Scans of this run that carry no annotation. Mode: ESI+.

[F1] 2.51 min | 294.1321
<mz>89.056 115.040 120.080 133.046 160.063 179.057 180.097 181.034 187.166 218.116 225.087 230.929 234.961 235.154 255.126 255.290 270.121 270.924 276.935 277.213 277.833 294.133</mz>
<intensity>102 92 42 140 78 99 104 55 22 111 46 13 76 81 62 21 21 80 80 82 44 999</intensity>

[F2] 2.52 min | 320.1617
<mz>84.094 98.060 107.066 144.066 163.050 173.123 177.069 180.077 181.065 200.093 200.133 218.104 226.893 232.966 236.169 241.059 245.064 270.106 278.143 280.090 280.243 288.894 302.160 302.194 308.911 318.165 318.208 320.163</mz>
<intensity>37 96 65 94 432 67 105 71 55 162 114 74 50 43 54 76 71 129 104 87 58 164 86 103 73 76 65 999</intensity>

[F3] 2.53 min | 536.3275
<mz>101.059 129.098 133.087 177.113 190.114 198.124 207.132 209.120 239.154 244.130 283.040 374.909 393.147 438.017 446.240 451.495 468.248 479.247 485.195 500.991 503.654 506.805 519.303 520.301 521.299 526.777 529.961 536.329</mz>
<intensity>105 155 106 141 167 135 147 109 139 182 114 156 122 108 135 122 141 104 120 117 110 104 999 365 198 132 174 425</intensity>

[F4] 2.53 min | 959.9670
<mz>200.112 322.190 364.005 364.285 391.211 443.165 454.146 472.957 481.781 491.094 513.310 522.231 523.766 531.126 600.607 629.933 673.209 717.442 750.417 752.677 778.156 831.340 872.028 895.424 940.946 957.992 958.049 959.979</mz>
<intensity>234 197 167 143 121 156 164 108 296 191 110 132 237 143 127 137 151 124 135 118 148 151 121 170 175 539 180 999</intensity>

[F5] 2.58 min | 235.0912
<mz>125.025 138.034 147.040 152.956 158.973 160.047 160.991 161.090 169.054 179.109 181.942 182.055 182.997 183.183 195.051 197.012 204.074 205.016 213.073 216.944 228.090 231.032 235.090</mz>
<intensity>84 156 122 53 64 220 63 15 62 38 27 183 21 12 48 65 133 55 69 31 71 34 999</intensity>

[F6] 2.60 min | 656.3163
<mz>169.129 211.110 227.101 277.097 293.067 297.130 311.005 311.173 380.229 392.131 409.165 410.823 423.010 430.222 445.836 453.204 454.210 456.139 480.161 494.235 510.268 518.841 542.896 572.991 637.371 642.903 654.395 656.312</mz>
<intensity>150 137 257 154 196 169 190 146 171 158 166 137 124 135 186 999 282 133 186 135 162 160 169 223 167 154 131 316</intensity>

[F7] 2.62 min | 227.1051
<mz>113.020 114.147 135.053 160.911 161.072 162.867 181.036 183.077 184.969 186.038 189.044 204.942 204.999 205.089 207.053 207.089 215.061 225.068 227.105</mz>
<intensity>36 11 51 38 66 14 46 125 74 23 92 91 18 270 76 25 65 37 999</intensity>

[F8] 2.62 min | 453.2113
<mz>134.096 156.064 166.087 172.132 190.095 197.031 244.116 262.981 271.089 276.123 289.073 317.055 325.070 325.195 355.004 368.106 372.652 374.990 407.858 412.036 416.812 419.024 429.691 437.137 438.230 450.766 451.217 453.212</mz>
<intensity>114 83 137 95 82 94 204 89 86 108 95 176 107 107 108 90 172 86 107 82 99 90 118 102 328 127 395 999</intensity>

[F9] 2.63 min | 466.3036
<mz>95.080 95.099 101.065 189.062 227.103 228.114 245.065 278.134 302.132 308.101 315.868 317.098 331.884 332.856 334.024 336.878 341.236 352.848 363.812 368.887 405.253 431.860 443.422 447.872 448.303 463.776 464.244 466.298</mz>
<intensity>70 74 67 69 57 104 51 64 63 94 70 58 80 51 82 59 73 77 70 50 55 51 51 62 61 73 116 999</intensity>

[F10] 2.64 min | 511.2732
<mz>120.081 144.099 169.081 183.110 189.125 229.065 249.067 266.036 277.166 298.109 320.167 368.456 379.145 394.059 419.201 425.216 426.686 442.867 447.949 474.893 475.982 498.516 502.757 503.752 507.496 508.225 509.230 511.274</mz>
<intensity>33 36 40 37 45 39 53 38 48 33 57 37 38 33 34 36 53 35 33 38 39 44 57 52 115 36 55 999</intensity>

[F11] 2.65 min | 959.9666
<mz>261.084 311.122 317.951 382.168 390.829 424.980 450.295 451.481 452.525 502.086 600.952 619.173 655.440 682.850 722.068 731.622 743.695 784.661 800.435 813.122 825.968 826.976 865.893 867.817 907.312 907.684 958.043 959.963</mz>
<intensity>117 99 124 117 183 91 127 92 116 100 81 78 145 88 160 84 131 145 99 145 94 100 155 100 145 85 132 999</intensity>

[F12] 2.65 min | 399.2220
<mz>89.060 147.096 157.081 163.074 174.133 196.173 226.109 227.124 263.208 263.980 270.205 277.096 288.191 293.158 327.201 337.117 341.299 356.211 357.811 359.866 379.086 382.261 387.652 389.203 397.108 397.180 397.687 399.223</mz>
<intensity>407 586 555 500 376 611 376 740 444 623 376 703 487 456 845 333 333 537 555 709 524 407 654 592 481 999 598 413</intensity>

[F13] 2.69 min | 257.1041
<mz>89.059 134.974 137.027 138.034 157.089 160.046 160.993 161.048 176.987 182.056 183.061 202.110 204.074 205.013 205.092 211.008 231.038 234.951 235.102 238.981 239.151 240.191 249.043 250.042 252.964 257.103</mz>
<intensity>53 102 29 57 32 174 53 53 44 87 25 52 193 21 77 42 74 52 68 45 68 55 156 34 66 999</intensity>

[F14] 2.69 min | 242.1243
<mz>99.045 122.055 133.090 144.072 147.049 167.049 175.055 176.971 182.902 193.027 193.067 217.100 218.091 219.080 219.112 223.102 235.763 242.126</mz>
<intensity>348 317 614 331 506 162 483 280 149 327 209 118 675 388 283 192 71 999</intensity>

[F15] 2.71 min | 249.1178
<mz>101.057 117.063 129.070 137.001 152.061 159.079 161.065 167.108 174.070 182.067 183.077 187.083 189.042 193.065 196.086 199.088 205.027 205.094 205.128 207.053 207.102 225.077 227.104 228.110 232.101 233.072 242.120 249.118</mz>
<intensity>7 9 7 6 7 12 7 7 22 7 30 7 35 9 23 8 8 33 8 36 9 14 185 7 13 38 7 999</intensity>

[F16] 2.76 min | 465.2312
<mz>136.078 137.056 173.050 175.120 209.062 246.130 251.137 262.024 266.923 280.173 288.199 298.036 349.105 351.042 364.976 368.880 370.200 379.804 393.204 395.838 420.979 428.845 429.059 432.895 446.865 463.002 463.271 465.233</mz>
<intensity>75 52 57 65 63 48 68 48 77 45 53 65 59 49 84 81 55 95 72 60 66 133 58 51 116 66 57 999</intensity>

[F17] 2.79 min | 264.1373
<mz>89.065 121.008 133.090 144.076 167.079 168.084 175.055 177.116 184.038 191.074 193.059 200.107 218.934 219.083 235.103 239.111 241.127 247.149 251.125 261.111</mz>
<intensity>383 264 631 999 312 368 312 268 431 403 368 343 460 639 280 348 507 232 355 296</intensity>

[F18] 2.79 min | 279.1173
<mz>89.059 117.071 117.090 138.035 147.041 147.079 161.014 170.977 179.001 182.060 194.052 204.071 205.014 205.062 209.154 219.024 220.092 224.163 231.031 235.028 245.071 247.042 248.108 249.023 249.039 257.009 269.057 279.120</mz>
<intensity>139 92 81 112 280 60 115 118 83 282 104 117 223 100 77 73 123 108 88 94 102 87 114 100 146 134 107 999</intensity>

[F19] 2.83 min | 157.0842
<mz>95.087 102.969 110.072 124.973 157.083</mz>
<intensity>193 54 48 22 999</intensity>

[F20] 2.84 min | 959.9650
<mz>238.136 257.015 282.109 287.085 321.164 328.103 344.941 375.940 383.127 407.192 453.043 474.899 509.267 542.221 560.965 566.786 581.938 614.891 619.195 632.909 633.174 672.929 789.977 849.714 865.026 949.399 957.983 959.971</mz>
<intensity>98 89 97 89 97 84 122 112 65 99 66 117 68 87 122 77 63 92 73 87 98 71 120 85 108 124 352 999</intensity>

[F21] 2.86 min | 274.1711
<mz>80.053 85.030 87.047 89.060 90.063 102.068 107.071 124.080 124.094 126.057 132.105 133.087 134.092 146.098 155.099 164.098 168.108 174.073 175.097 177.114 177.182 186.115 204.986 221.140 247.084 257.248 266.957 274.168</mz>
<intensity>49 37 75 925 53 104 124 74 31 46 60 999 33 41 54 34 41 51 166 768 31 51 30 192 56 31 41 107</intensity>

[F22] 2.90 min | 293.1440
<mz>101.059 111.082 123.116 127.041 133.086 135.001 183.209 227.101 233.102 242.139 250.121 251.055 257.263 258.096 270.913 285.158 293.145</mz>
<intensity>137 202 202 247 40 162 276 236 121 132 76 128 112 166 186 150 999</intensity>

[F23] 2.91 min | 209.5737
<mz>95.085 100.985 108.041 109.099 152.002 153.053 165.005 170.014 179.064 180.131 183.028 187.068 188.033 192.015 201.066</mz>
<intensity>310 225 314 387 353 532 204 953 353 272 276 310 349 264 999</intensity>

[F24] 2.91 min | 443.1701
<mz>179.089 222.039 245.112 254.158 264.127 271.202 272.205 280.072 310.104 314.218 328.108 332.815 354.120 359.360 362.124 375.081 383.114 392.097 400.079 400.118 400.140 404.839 417.121 421.107 422.860 424.161 441.307 443.165</mz>
<intensity>73 139 113 95 101 332 128 101 203 109 137 127 111 119 137 77 77 88 115 95 177 131 141 92 96 85 81 999</intensity>

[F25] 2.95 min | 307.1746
<mz>89.059 89.080 95.088 107.071 114.052 131.070 133.086 144.071 151.038 166.090 174.078 175.098 177.116 188.098 195.120 196.042 207.002 210.110 239.157 243.120 273.096 273.142 283.175 284.184 285.167 305.045 305.156 307.176</mz>
<intensity>748 165 132 154 145 240 999 210 126 303 169 251 503 271 149 258 139 176 227 136 145 182 252 212 152 143 600 195</intensity>

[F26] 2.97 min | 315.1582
<mz>125.057 130.123 137.054 158.999 174.070 181.049 186.043 186.080 188.175 189.043 205.087 219.097 225.160 251.001 254.133 269.859 272.006 279.953 283.176 288.934 291.070 294.968 298.920 299.058 304.121 309.025 313.162 315.158</mz>
<intensity>172 105 118 132 123 194 123 138 162 140 137 67 138 170 133 172 110 122 95 93 179 116 194 110 170 93 125 999</intensity>

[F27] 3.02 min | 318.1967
<mz>80.052 87.041 89.060 89.081 90.064 102.067 107.070 131.076 133.086 133.137 144.063 146.099 167.065 172.027 177.112 179.953 199.125 209.128 221.136 231.023 239.154 243.152 262.914 274.190 283.175 297.100 299.903 316.171</mz>
<intensity>55 92 954 71 70 109 128 58 999 45 48 51 81 49 649 56 161 45 220 46 55 48 69 50 66 100 59 63</intensity>

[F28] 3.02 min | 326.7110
<mz>89.059 133.086 134.088 135.089 144.077 155.098 161.994 166.089 167.078 175.100 177.113 177.142 178.114 192.003 192.054 193.084 195.131 199.127 210.116 221.161 233.160 240.082 261.133 283.142 289.158 291.184 318.199 318.699</mz>
<intensity>569 999 153 125 187 215 193 156 127 133 679 143 140 122 137 136 131 290 124 134 150 189 161 141 139 125 420 268</intensity>

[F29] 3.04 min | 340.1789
<mz>100.009 109.106 146.033 172.075 181.050 185.902 188.963 223.135 243.048 257.009 257.067 269.122 290.891 293.019 293.106 295.199 302.976 311.032 320.907 329.696 329.900 331.194 338.054 338.109 338.172 340.182</mz>
<intensity>378 84 242 356 330 261 478 202 239 165 305 257 426 275 209 151 330 147 290 239 426 264 239 521 312 999</intensity>

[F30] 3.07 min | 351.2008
<mz>87.044 89.060 90.064 107.071 133.087 134.089 144.076 166.090 173.079 175.096 177.114 178.118 188.102 193.063 199.100 210.120 221.141 232.130 239.147 239.178 265.159 283.174 287.159 288.154 310.090 327.205 340.720 351.200</mz>
<intensity>41 999 68 60 821 99 207 294 37 77 289 48 139 37 42 42 112 66 73 44 80 227 40 43 184 104 45 141</intensity>

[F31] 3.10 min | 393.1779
<mz>149.026 167.071 169.098 189.042 192.042 221.143 225.073 233.070 234.073 237.073 250.153 251.087 251.172 264.016 277.096 278.097 311.020 347.152 347.198 348.659 359.182 359.682 365.137 370.170 371.169 371.674 381.012 391.262</mz>
<intensity>345 176 203 171 242 526 240 208 201 184 284 250 421 206 857 208 208 416 213 252 377 855 189 999 407 250 211 727</intensity>

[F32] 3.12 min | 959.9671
<mz>163.110 425.941 482.262 503.234 528.390 537.221 540.189 561.941 607.126 630.687 653.103 654.940 668.163 672.170 677.965 692.361 701.980 723.893 745.022 788.354 793.883 821.096 845.661 922.061 957.032 958.008 958.055 959.971</mz>
<intensity>370 245 449 219 580 215 238 264 234 366 377 426 219 256 241 366 268 358 377 234 302 264 226 256 388 641 298 999</intensity>

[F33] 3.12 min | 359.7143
<mz>89.059 102.007 107.063 133.086 134.091 146.095 151.099 153.054 155.101 158.115 164.101 175.104 177.113 199.122 208.126 221.140 227.181 238.070 239.156 243.148 246.139 265.170 283.181 319.088 327.196 332.021 343.201 357.161</mz>
<intensity>465 35 38 999 36 99 45 34 153 38 159 55 772 41 42 409 60 42 48 40 34 47 157 52 75 48 38 45</intensity>

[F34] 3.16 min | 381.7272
<mz>89.061 89.086 115.077 131.072 133.087 134.095 166.087 175.097 177.111 188.103 189.044 199.126 210.115 221.139 232.125 233.072 262.121 266.042 277.097 284.132 299.171 327.199 355.937 359.182 362.230 362.722 373.214 373.721</mz>
<intensity>881 87 92 118 999 104 232 155 617 159 177 219 101 216 92 119 139 96 151 109 92 125 96 159 88 133 789 212</intensity>

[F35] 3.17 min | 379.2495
<mz>89.059 133.085 151.096 163.056 166.093 177.112 181.051 188.100 189.047 199.125 203.063 212.918 213.021 219.019 221.145 233.068 235.869 242.140 246.058 250.155 267.156 281.895 309.197 318.064 329.897 359.188 360.250 373.705</mz>
<intensity>545 999 733 325 435 834 435 509 312 559 555 509 321 472 609 348 454 316 578 385 390 614 335 335 582 756 683 440</intensity>

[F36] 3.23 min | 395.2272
<mz>89.060 137.062 157.082 177.011 177.114 179.044 232.126 234.165 237.058 274.163 281.084 283.180 287.144 298.110 306.163 309.037 309.887 320.867 322.191 327.195 337.012 347.183 350.164 366.052 379.149 387.035 393.169 393.220</mz>
<intensity>301 199 237 215 384 199 409 262 185 177 196 560 224 257 174 185 270 210 193 270 309 201 262 177 188 199 207 999</intensity>

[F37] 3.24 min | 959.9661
<mz>356.189 444.385 480.478 500.892 523.240 523.964 559.271 613.933 645.990 672.751 681.817 707.126 709.060 735.663 749.982 768.982 774.417 790.453 808.906 825.974 851.703 871.415 882.582 915.791 922.004 952.829 958.000 959.955</mz>
<intensity>198 274 455 274 228 236 202 282 329 270 232 236 228 257 177 417 245 329 426 249 207 586 308 274 388 295 594 999</intensity>

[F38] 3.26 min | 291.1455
<mz>161.065 172.035 189.045 196.088 207.035 231.031 233.074 233.155 240.113 245.180 251.085 259.088 262.127 265.087 266.928 274.919 277.097 278.109 281.076 289.114 291.147</mz>
<intensity>180 74 162 106 85 78 226 98 51 66 199 53 138 74 62 69 279 82 67 58 999</intensity>

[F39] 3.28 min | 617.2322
<mz>140.040 189.046 222.162 252.119 276.122 277.126 292.088 294.122 298.128 299.131 300.132 310.101 320.111 321.115 322.115 328.106 444.202 449.265 450.237 459.215 466.209 466.706 529.226 531.230 545.219 574.231 589.214 590.203</mz>
<intensity>14 26 13 17 592 82 19 45 210 32 49 89 999 161 22 16 15 18 15 13 41 18 13 19 59 16 33 14</intensity>

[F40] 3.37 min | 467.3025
<mz>89.060 131.071 133.087 146.098 166.092 177.112 178.116 188.102 195.127 218.097 221.137 230.152 232.127 243.125 257.179 276.158 283.182 315.082 327.193 374.813 391.191 417.752 419.232 447.244 458.794 459.295 461.265 461.762</mz>
<intensity>713 90 999 85 84 583 103 108 109 88 206 88 88 104 99 96 192 84 151 84 104 88 95 85 233 250 510 197</intensity>

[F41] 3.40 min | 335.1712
<mz>89.060 133.086 152.059 161.063 174.071 189.043 196.087 205.092 207.054 218.100 233.071 234.073 240.111 251.082 262.126 277.097 284.143 303.109 306.153 321.123 327.846 333.063 335.171</mz>
<intensity>38 59 55 21 48 50 24 20 62 68 86 21 51 66 72 105 86 30 43 60 24 145 999</intensity>

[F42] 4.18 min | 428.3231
<mz>85.064 87.080 89.061 102.070 103.077 104.076 117.091 119.088 133.084 147.099 147.128 153.018 164.104 173.076 175.134 177.119 204.136 205.145 254.145 356.231 368.856 389.881 399.245 410.278 419.849 426.255 426.747 428.323</mz>
<intensity>133 86 254 121 239 125 214 107 336 188 119 97 113 113 103 98 147 150 108 97 126 92 113 99 124 125 104 999</intensity>

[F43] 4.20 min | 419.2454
<mz>103.079 117.092 133.086 159.031 161.112 169.069 173.099 177.113 191.135 205.145 213.112 214.066 249.151 253.181 262.174 285.172 297.194 308.860 324.856 329.212 335.162 359.883 369.127 375.223 383.851 398.343 419.242</mz>
<intensity>760 191 379 251 174 183 232 125 159 130 164 275 106 249 159 309 188 118 183 179 159 145 159 150 99 166 999</intensity>

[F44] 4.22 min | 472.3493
<mz>89.062 103.074 131.074 131.110 133.088 147.104 177.115 184.086 203.002 227.105 233.068 259.091 277.101 278.200 293.159 315.661 341.219 342.898 346.092 406.211 410.722 412.713 417.210 433.925 459.482 468.240 469.746 472.347</mz>
<intensity>252 352 125 149 673 287 181 170 122 141 255 134 168 163 129 125 123 129 130 140 150 144 137 120 149 138 119 999</intensity>

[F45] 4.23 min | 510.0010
<mz>89.061 97.067 102.068 113.058 124.078 131.069 133.089 155.101 175.094 177.113 232.131 233.079 243.119 243.159 268.158 271.052 277.090 309.997 326.114 333.975 356.903 393.206 399.917 434.459 435.841 439.231 469.251 481.258</mz>
<intensity>355 200 144 148 131 138 999 211 186 350 188 195 175 140 148 164 152 128 151 128 141 140 191 140 154 169 125 237</intensity>

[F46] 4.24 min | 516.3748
<mz>89.059 95.015 102.066 132.135 133.086 147.105 175.176 177.114 178.128 179.131 189.047 191.138 195.119 210.105 221.143 223.159 233.074 249.177 263.185 342.180 352.198 361.210 384.074 443.347 496.600 498.494 507.497 516.373</mz>
<intensity>98 60 57 66 208 114 59 85 55 74 86 69 59 70 75 54 98 66 61 58 66 64 56 62 62 58 126 999</intensity>

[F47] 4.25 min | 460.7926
<mz>103.075 117.091 133.086 147.104 164.104 173.116 177.115 184.072 191.131 205.006 209.124 232.998 253.146 261.135 267.181 268.171 282.759 300.104 307.105 317.864 341.062 349.185 373.237 381.881 448.194 448.699 456.905 460.790</mz>
<intensity>999 182 526 563 184 130 485 133 238 170 167 133 296 143 201 137 131 160 148 137 154 165 180 228 398 190 160 329</intensity>

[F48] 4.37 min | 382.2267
<mz>89.060 101.063 105.081 117.094 129.103 131.113 133.085 158.094 165.105 175.098 177.115 191.125 233.138 248.243 271.089 285.158 303.183 331.216 343.204 353.957 358.067 362.865 363.304 380.080 380.277 382.230</mz>
<intensity>185 183 91 156 105 96 132 147 135 173 143 96 105 105 83 96 60 75 110 131 128 144 62 60 131 999</intensity>

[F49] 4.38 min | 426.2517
<mz>85.064 89.063 103.077 117.091 129.092 133.086 147.099 158.093 161.118 165.098 177.115 191.127 199.093 209.132 224.136 232.140 247.145 253.156 368.844 417.244 423.244 423.743 423.781 424.243 426.253</mz>
<intensity>32 45 242 132 35 41 46 46 26 44 132 42 33 47 55 54 26 26 26 25 47 117 37 66 999</intensity>

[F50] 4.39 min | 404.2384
<mz>103.075 117.091 118.121 133.086 147.104 158.089 175.133 176.136 177.120 178.092 181.080 191.133 191.160 202.109 209.122 224.940 234.940 236.160 237.166 247.099 259.084 261.148 267.183 272.151 319.206 387.148 388.896 404.241</mz>
<intensity>698 263 85 237 181 125 112 95 95 133 78 84 96 122 97 103 86 85 101 101 76 84 90 83 126 79 77 999</intensity>

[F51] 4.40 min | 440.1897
<mz>103.076 158.995 161.134 177.005 186.990 189.007 189.162 205.001 214.987 217.001 217.160 232.999 235.166 251.011 268.999 275.009 293.021 311.027 349.005 367.017 389.332 391.017 407.338 409.035 431.182 431.683 432.192 440.188</mz>
<intensity>29 33 24 31 106 26 51 81 61 31 24 111 31 76 30 66 121 51 39 124 35 32 39 38 143 82 45 999</intensity>

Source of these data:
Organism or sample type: Homo sapiens
MS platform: maXis
Study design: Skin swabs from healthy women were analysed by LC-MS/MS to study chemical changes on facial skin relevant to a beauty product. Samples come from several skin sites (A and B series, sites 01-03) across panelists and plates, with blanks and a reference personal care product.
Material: facial skin swab
Clinical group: healthy
Method: C18 reverse phase, ESI positive, maXis
Extract: ethanol-water 1:1
Project: Shiseido skin samples
Repository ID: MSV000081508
